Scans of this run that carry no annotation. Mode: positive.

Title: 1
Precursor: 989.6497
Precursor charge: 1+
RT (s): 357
# M/Z|int
68.946|3
80.949|4
83.067|4
86.097|27
91.928|7
91.933|20
95.952|4
104.108|3
125.001|6
184.074|100
185.076|5
193.121|3
193.142|4
218.790|4
258.796|3
394.751|4
529.497|4
$$$$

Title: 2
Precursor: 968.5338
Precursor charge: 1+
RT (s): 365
# M/Z|int
71.074|2
86.097|20
91.931|5
125.001|11
184.074|100
968.530|16
$$$$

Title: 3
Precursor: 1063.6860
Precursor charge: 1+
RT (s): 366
# M/Z|int
86.097|26
91.930|11
95.890|2
104.107|3
125.000|10
184.074|100
185.078|3
238.813|3
373.457|2
383.719|3
485.988|3
561.626|3
743.277|3
1028.440|2
$$$$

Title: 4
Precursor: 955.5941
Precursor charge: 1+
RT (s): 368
# M/Z|int
86.097|23
91.930|9
125.001|11
184.074|100
185.078|3
203.144|2
219.175|18
232.219|2
246.840|2
280.198|2
551.967|2
955.596|93
$$$$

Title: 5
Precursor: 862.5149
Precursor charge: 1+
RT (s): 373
# M/Z|int
60.082|4
86.097|17
125.000|11
184.074|100
185.078|3
862.515|12
$$$$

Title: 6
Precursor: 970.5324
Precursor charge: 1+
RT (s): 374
# M/Z|int
71.074|2
86.097|22
104.108|2
125.000|10
184.074|100
185.077|5
970.534|15
$$$$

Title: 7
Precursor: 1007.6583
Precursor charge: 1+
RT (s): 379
# M/Z|int
86.097|24
91.928|8
91.934|14
104.108|4
125.000|17
126.098|4
182.982|4
184.074|100
$$$$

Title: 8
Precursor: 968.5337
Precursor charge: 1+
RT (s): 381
# M/Z|int
71.074|3
86.097|20
91.930|2
104.108|3
125.000|15
184.074|100
185.077|4
968.534|23
$$$$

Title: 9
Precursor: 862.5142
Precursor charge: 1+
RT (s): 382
# M/Z|int
60.082|3
86.097|17
104.108|2
125.000|10
184.074|100
185.077|2
862.513|11
$$$$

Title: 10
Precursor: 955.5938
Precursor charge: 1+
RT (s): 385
# M/Z|int
86.097|8
91.928|2
91.934|2
104.108|1
125.001|3
184.074|32
185.078|2
219.175|9
259.171|2
301.177|4
357.206|1
369.204|7
370.210|1
371.220|1
427.248|1
443.240|3
473.255|2
631.405|2
677.408|6
678.409|2
703.412|4
899.529|1
955.593|100
$$$$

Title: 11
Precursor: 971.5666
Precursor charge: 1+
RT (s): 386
# M/Z|int
86.097|21
91.932|4
125.000|12
184.074|100
185.077|6
971.565|76
$$$$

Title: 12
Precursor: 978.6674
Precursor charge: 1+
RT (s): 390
# M/Z|int
80.948|2
86.097|22
91.932|3
125.000|5
161.096|4
184.074|90
185.077|8
203.107|16
219.174|4
259.170|100
260.173|14
538.438|3
555.667|3
639.422|2
701.209|2
813.564|3
821.642|2
978.661|49
$$$$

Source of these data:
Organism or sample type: Homo sapiens
Acquired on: Q-Exactive
Preparation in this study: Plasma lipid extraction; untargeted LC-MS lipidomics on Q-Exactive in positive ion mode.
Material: plasma
Clinical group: normal control
Method: positive mode LC-MS, Q-Exactive
Project: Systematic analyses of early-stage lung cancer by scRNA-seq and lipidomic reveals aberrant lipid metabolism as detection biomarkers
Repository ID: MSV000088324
